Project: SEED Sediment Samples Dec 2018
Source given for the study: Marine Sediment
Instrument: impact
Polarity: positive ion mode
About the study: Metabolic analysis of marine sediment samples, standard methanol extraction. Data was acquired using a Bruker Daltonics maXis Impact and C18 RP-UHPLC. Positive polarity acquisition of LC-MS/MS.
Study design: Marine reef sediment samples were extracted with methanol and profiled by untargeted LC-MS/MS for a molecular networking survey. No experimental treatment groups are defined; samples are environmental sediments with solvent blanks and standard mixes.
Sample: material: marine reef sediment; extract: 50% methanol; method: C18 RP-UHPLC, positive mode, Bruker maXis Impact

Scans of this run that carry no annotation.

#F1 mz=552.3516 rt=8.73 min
strong (>30%): 552.351
weak (<5%): 337.310 550.617

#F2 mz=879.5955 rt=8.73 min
strong (>30%): 879.595
weak (<5%): 877.576

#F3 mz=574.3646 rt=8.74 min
strong (>30%): 574.367
medium (5-30%): 184.888
weak (<5%): 158.963 571.846

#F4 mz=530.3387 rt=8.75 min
strong (>30%): 530.339
weak (<5%): 200.951 337.310 338.308

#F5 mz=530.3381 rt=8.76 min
strong (>30%): 530.337
weak (<5%): 158.962 183.232 200.952 337.310

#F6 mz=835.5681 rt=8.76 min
strong (>30%): 835.568
weak (<5%): 833.554

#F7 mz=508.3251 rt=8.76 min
strong (>30%): 508.324
weak (<5%): 128.953 184.889 337.309 338.312 437.194

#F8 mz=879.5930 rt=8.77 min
strong (>30%): 879.593
medium (5-30%): 226.951
weak (<5%): 158.963 200.951 307.266 336.922 404.915 472.905 782.453 837.499 838.513 876.536 877.045 877.571

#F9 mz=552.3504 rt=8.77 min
strong (>30%): 550.621 552.351
medium (5-30%): 158.961 184.886 226.949 280.892 486.304 549.332 549.833

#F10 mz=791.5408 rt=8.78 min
strong (>30%): 791.541
weak (<5%): 789.523

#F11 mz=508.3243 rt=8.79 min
strong (>30%): 508.324
weak (<5%): 158.961 184.889 283.261 371.160

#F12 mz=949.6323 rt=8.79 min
strong (>30%): 949.633
weak (<5%): 226.949

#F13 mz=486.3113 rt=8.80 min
strong (>30%): 486.311
medium (5-30%): 90.976 158.962 184.885 216.921 226.948

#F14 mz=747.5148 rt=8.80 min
strong (>30%): 747.515
weak (<5%): 200.949

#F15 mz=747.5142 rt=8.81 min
strong (>30%): 747.514
weak (<5%): 200.949 745.496

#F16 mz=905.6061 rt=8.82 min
strong (>30%): 905.606
weak (<5%): 226.948 881.871 903.589

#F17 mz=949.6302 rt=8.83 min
strong (>30%): 949.629
medium (5-30%): 200.955 216.919 226.947 307.258 336.924 404.911 420.893 472.893 817.555 884.577 926.229 947.606
weak (<5%): 540.875

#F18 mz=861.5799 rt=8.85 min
strong (>30%): 861.581
weak (<5%): 200.951 226.949 796.508 797.008 837.509 837.844 838.182 838.508 842.178 859.559

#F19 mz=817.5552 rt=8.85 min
strong (>30%): 817.555

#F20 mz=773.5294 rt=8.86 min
strong (>30%): 773.529
weak (<5%): 226.949

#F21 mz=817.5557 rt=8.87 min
strong (>30%): 817.556
weak (<5%): 133.083 200.949 216.919 226.951 307.260 768.796 793.485 793.821 794.151 794.487 798.156 813.840 815.531

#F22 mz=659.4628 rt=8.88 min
strong (>30%): 656.407 659.462
medium (5-30%): 158.962 184.885 307.258 329.237 636.721 656.073 656.731 657.355 657.413
weak (<5%): 200.950 320.861 656.905

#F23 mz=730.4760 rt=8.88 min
strong (>30%): 729.504 730.507
weak (<5%): 730.975

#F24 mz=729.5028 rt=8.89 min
strong (>30%): 729.503
weak (<5%): 307.259

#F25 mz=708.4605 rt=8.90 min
strong (>30%): 708.461
medium (5-30%): 337.307 705.435 706.429
weak (<5%): 133.083 200.953 226.950 232.907 307.258 338.309 642.409 666.075 705.939 706.933

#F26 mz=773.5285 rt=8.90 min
strong (>30%): 773.528
medium (5-30%): 226.951 754.127 769.807
weak (<5%): 200.951 307.261 362.921 430.910 724.787 749.463 749.787 750.140 754.467 771.475

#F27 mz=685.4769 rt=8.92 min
strong (>30%): 685.478
weak (<5%): 216.922 226.950 307.259 681.909 683.418 683.922

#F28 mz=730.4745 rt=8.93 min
strong (>30%): 730.473
weak (<5%): 158.960 200.948 226.947 307.260 320.857 664.434 664.936 710.101 710.439 710.770 727.460 728.488 728.957

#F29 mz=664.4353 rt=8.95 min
strong (>30%): 664.434
medium (5-30%): 200.950 226.948 641.738 648.640 661.404 662.415 662.914
weak (<5%): 311.294 394.880 598.892 642.069 648.378 662.738

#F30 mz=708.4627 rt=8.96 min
strong (>30%): 708.460
weak (<5%): 200.951 226.944 307.259 308.263 310.832 368.878 378.907 637.879 676.428 705.434 705.927 706.425 706.945

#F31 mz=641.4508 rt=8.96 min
strong (>30%): 641.451
medium (5-30%): 200.948 252.874 283.263 311.288 626.378 626.631 626.875 637.887 638.136 638.392 638.589 639.389 639.897

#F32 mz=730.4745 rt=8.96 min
strong (>30%): 730.474
medium (5-30%): 200.950 216.918 226.948 252.871 320.859 388.849 698.434 698.939 710.108 710.434 710.769 728.394 728.491

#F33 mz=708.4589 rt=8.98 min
strong (>30%): 708.462
medium (5-30%): 158.962 200.950 307.259 676.428 705.436 706.446 706.932
weak (<5%): 226.947 611.362 666.063 666.404 675.424 676.932

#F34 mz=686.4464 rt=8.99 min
strong (>30%): 686.446
weak (<5%): 190.921 200.952 216.921 218.920 226.950 307.259 654.417 666.076 666.412 666.736 683.412 684.442 684.931

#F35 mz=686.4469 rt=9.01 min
strong (>30%): 686.446
medium (5-30%): 158.960 216.919 226.947 654.414 666.076 666.418 684.445 684.917
weak (<5%): 200.946 218.918 654.912 666.742 683.933

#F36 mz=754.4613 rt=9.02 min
strong (>30%): 754.460
medium (5-30%): 226.945 654.710 655.045 655.381 710.099 710.435 710.769 751.470 751.974 752.485
weak (<5%): 216.920 307.258 750.970

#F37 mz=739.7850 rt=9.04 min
strong (>30%): 739.784
medium (5-30%): 200.951 640.035 695.421 695.759
weak (<5%): 158.961 307.259 640.365 640.697 696.094 696.425 708.458 737.443 737.488

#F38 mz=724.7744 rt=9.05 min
strong (>30%): 724.776
medium (5-30%): 625.357 625.694
weak (<5%): 89.062 226.950 307.260 453.308 456.826 626.026 626.357 680.748 681.085 721.457 722.462

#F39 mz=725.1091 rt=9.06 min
strong (>30%): 725.108
medium (5-30%): 625.363 625.693
weak (<5%): 226.947 307.259 320.857 497.338 541.367 585.391 626.027 626.365 680.743 681.083 723.461

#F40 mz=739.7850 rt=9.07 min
strong (>30%): 739.783
medium (5-30%): 200.949 413.257 541.359 675.505 695.421 695.759 696.090 696.762
weak (<5%): 226.949 497.340 696.426 708.464 737.498

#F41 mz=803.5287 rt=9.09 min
strong (>30%): 413.259
medium (5-30%): 301.136 414.262
weak (<5%): 302.139 415.266 803.530

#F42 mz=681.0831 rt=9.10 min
strong (>30%): 681.083
medium (5-30%): 216.919 497.339 541.366 581.333 581.665
weak (<5%): 158.962 218.912 226.948 307.255 582.002 585.387 637.392 679.441

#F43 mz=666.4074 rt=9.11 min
strong (>30%): 663.414 664.432 666.406
medium (5-30%): 200.947 497.339 541.358 663.921
weak (<5%): 226.947 307.255 453.307 567.000 567.323 585.388 662.908

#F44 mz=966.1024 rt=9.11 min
strong (>30%): 966.102
weak (<5%): 158.961 200.951 226.947 307.259 488.874 816.481 816.981 817.479 899.561 900.065 900.567 901.079 964.590

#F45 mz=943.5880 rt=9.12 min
strong (>30%): 943.588
weak (<5%): 158.960 200.949 226.948 307.257 308.260 336.920 794.467 794.963 795.462 877.547 878.051 878.559 940.893

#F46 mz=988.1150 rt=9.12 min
strong (>30%): 988.114
medium (5-30%): 921.574 922.077 922.574
weak (<5%): 90.975 158.962 226.948 307.260 838.498 838.987 900.063 900.565 923.071 923.109

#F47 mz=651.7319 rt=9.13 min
strong (>30%): 651.732
medium (5-30%): 310.829 497.341 541.358 585.387
weak (<5%): 200.949 242.843 252.872 307.257 320.856 378.816 552.646 619.388 620.399

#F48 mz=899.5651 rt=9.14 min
strong (>30%): 899.563
medium (5-30%): 750.441 750.947
weak (<5%): 133.082 199.165 200.949 226.948 227.197 307.259 420.892 751.449 751.949 833.526 834.025

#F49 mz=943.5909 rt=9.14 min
strong (>30%): 943.589
medium (5-30%): 877.544 878.053
weak (<5%): 90.976 158.961 200.952 226.948 307.259 750.440 794.469 794.969 795.463 878.554 879.051

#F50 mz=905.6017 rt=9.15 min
strong (>30%): 905.602
medium (5-30%): 226.949 877.553 878.053 901.572
weak (<5%): 158.962 362.920 430.906 834.030 840.525 878.556 902.070 902.583 903.574

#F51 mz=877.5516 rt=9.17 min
strong (>30%): 877.550
medium (5-30%): 728.429 728.932
weak (<5%): 158.962 200.948 226.949 307.257 336.918 729.435 729.943 811.517 812.011 840.536 841.038

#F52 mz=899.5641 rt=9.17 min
strong (>30%): 899.563
medium (5-30%): 750.945
weak (<5%): 158.960 200.947 226.946 307.257 352.911 750.440 833.534 834.026 834.524 862.549 863.042 863.553

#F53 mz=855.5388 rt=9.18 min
strong (>30%): 855.537
medium (5-30%): 227.197 706.416
weak (<5%): 199.166 226.948 307.258 310.923 378.908 514.876 706.918 707.419 819.015 819.526 853.524

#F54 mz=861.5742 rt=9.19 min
strong (>30%): 861.575
weak (<5%): 158.963 200.947 216.918 226.947 227.194 228.201 789.998 797.003 833.526 834.027 857.539 858.045 858.537

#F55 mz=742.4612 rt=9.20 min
strong (>30%): 742.462
medium (5-30%): 200.949 336.919 718.770 719.102 719.437
weak (<5%): 216.919 226.948 227.196 307.261 708.451 709.450 719.769 720.117

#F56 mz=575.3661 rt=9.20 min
strong (>30%): 575.366
weak (<5%): 128.950 184.884 185.888 200.948 242.841 252.873 346.787 414.770 573.383

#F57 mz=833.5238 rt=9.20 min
strong (>30%): 833.524
medium (5-30%): 226.948 684.399 684.906 797.007
weak (<5%): 200.950 307.258 685.407 763.131 796.509 797.501 809.491 831.503 831.552

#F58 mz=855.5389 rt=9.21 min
strong (>30%): 855.538
medium (5-30%): 226.950 310.920 790.002 818.515 819.025 819.522
weak (<5%): 320.856 378.906 514.880 706.420 706.926 789.496 853.525

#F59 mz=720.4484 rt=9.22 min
strong (>30%): 720.448
medium (5-30%): 718.769
weak (<5%): 158.961 174.951 200.947 226.948 227.200 242.934 252.875 310.922 683.413 686.947 700.088 704.083

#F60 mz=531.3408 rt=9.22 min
strong (>30%): 531.338
medium (5-30%): 200.949
weak (<5%): 90.978 158.960 184.889 190.920 201.951 216.917 226.946 339.318

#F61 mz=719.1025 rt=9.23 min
strong (>30%): 719.103
medium (5-30%): 158.961 184.885 200.949 227.195 242.933 307.258 310.918 378.908 686.445 686.940 687.444 700.426 715.948

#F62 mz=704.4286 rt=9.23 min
strong (>30%): 226.948 704.428
medium (5-30%): 158.960 200.948 685.755 701.447 701.505
weak (<5%): 227.954 294.854 307.255 362.845 362.920 700.770 701.953

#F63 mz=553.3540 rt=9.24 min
strong (>30%): 90.974 216.915 226.948 550.617 551.615 553.353
medium (5-30%): 158.961 184.887

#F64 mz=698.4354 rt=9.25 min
strong (>30%): 698.435
weak (<5%): 158.961 200.948 218.918 226.947 227.197 228.199 307.257 598.357 664.431 674.746 675.072 675.411 675.743

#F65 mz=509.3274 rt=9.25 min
strong (>30%): 509.323
medium (5-30%): 80.947 90.975 158.966 184.885 228.228 256.257 257.261 274.265 283.259 284.260
weak (<5%): 88.074

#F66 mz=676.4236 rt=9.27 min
strong (>30%): 676.423
medium (5-30%): 674.744
weak (<5%): 200.948 226.945 227.196 336.920 642.920 656.069 656.407 656.741

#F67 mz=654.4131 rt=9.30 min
strong (>30%): 654.413
weak (<5%): 227.196 228.200

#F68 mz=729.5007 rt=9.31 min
strong (>30%): 729.500
weak (<5%): 704.109 704.426 704.760

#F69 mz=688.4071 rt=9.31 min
strong (>30%): 654.412 654.914 655.416 686.445
medium (5-30%): 216.919 226.950 655.916 685.438 685.929
weak (<5%): 80.945 218.917 654.353 656.421 685.390

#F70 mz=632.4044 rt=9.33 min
strong (>30%): 632.404
weak (<5%): 227.198 228.201 612.046 612.383

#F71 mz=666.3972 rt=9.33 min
strong (>30%): 632.404 632.906 633.406
medium (5-30%): 633.913 663.426 664.435
weak (<5%): 158.961 200.951 226.948 633.015 634.413 645.408 645.732

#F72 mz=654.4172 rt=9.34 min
strong (>30%): 654.417
medium (5-30%): 158.964 200.949 226.948 227.199 612.055 620.406 630.719 631.390
weak (<5%): 312.829 320.858 597.381 612.387 650.920

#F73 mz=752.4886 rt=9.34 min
strong (>30%): 752.488
medium (5-30%): 200.951 216.920 226.947 307.258 339.323 749.491
weak (<5%): 158.963 218.916 342.876 632.912 749.995 750.465 750.975

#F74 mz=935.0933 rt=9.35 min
strong (>30%): 935.092
medium (5-30%): 226.949 307.262
weak (<5%): 158.962 200.952 336.931 362.922 388.844 404.911 456.832 610.387 906.589 931.628 932.627

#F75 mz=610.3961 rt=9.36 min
strong (>30%): 610.396
weak (<5%): 200.952 227.200

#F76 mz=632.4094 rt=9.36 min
strong (>30%): 632.409
medium (5-30%): 158.963 226.951 630.729
weak (<5%): 90.976 184.890 200.951 216.926 227.201 362.927 598.403 612.053 613.063 629.404

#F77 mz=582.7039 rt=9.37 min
strong (>30%): 227.200 582.702
medium (5-30%): 228.204 497.343 498.348 541.364 542.369
weak (<5%): 174.951 184.892 200.951 310.832 453.323 543.380 559.345

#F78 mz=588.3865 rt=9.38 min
strong (>30%): 588.386
weak (<5%): 227.202

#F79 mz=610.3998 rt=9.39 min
strong (>30%): 610.400
medium (5-30%): 200.953
weak (<5%): 158.966 184.891 216.926 226.953 227.202 336.929 541.372 568.034 568.364

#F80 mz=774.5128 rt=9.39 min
strong (>30%): 774.512
medium (5-30%): 625.386 625.889
weak (<5%): 158.965 200.951 226.952 307.265 362.928 588.385 626.390 626.894

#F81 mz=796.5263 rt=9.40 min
strong (>30%): 796.525
medium (5-30%): 647.399
weak (<5%): 226.952 307.263 320.865 388.854 588.388 588.897 629.425 647.901 648.407 730.484 792.830 793.503

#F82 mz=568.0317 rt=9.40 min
strong (>30%): 566.372
weak (<5%): 158.965 226.953 227.201 568.032

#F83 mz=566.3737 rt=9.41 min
strong (>30%): 566.373
weak (<5%): 227.202

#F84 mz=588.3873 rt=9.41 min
strong (>30%): 588.386
weak (<5%): 200.954 227.202 228.205

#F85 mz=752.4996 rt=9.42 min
strong (>30%): 752.500
medium (5-30%): 603.373 603.877 604.376
weak (<5%): 158.967 216.924 226.952 307.264 308.269 566.378 566.883 602.872 604.878 686.459

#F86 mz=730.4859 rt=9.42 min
strong (>30%): 730.486
medium (5-30%): 581.361 581.864
weak (<5%): 226.951 307.265 321.242 566.375 566.876 582.364 582.868

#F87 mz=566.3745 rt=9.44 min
strong (>30%): 566.374
weak (<5%): 226.953 227.202

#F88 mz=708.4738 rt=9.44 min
strong (>30%): 708.474
medium (5-30%): 559.348 559.849 560.351
weak (<5%): 200.953 226.954 307.261 321.242 544.363 560.857

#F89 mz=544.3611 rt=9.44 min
strong (>30%): 544.361
weak (<5%): 227.203

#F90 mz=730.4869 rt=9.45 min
strong (>30%): 730.487
medium (5-30%): 581.360
weak (<5%): 200.954 226.952 252.877 307.265 320.865 453.319 497.344 541.380 544.367 581.858 582.367 629.427

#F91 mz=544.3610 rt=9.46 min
strong (>30%): 544.361
weak (<5%): 227.202
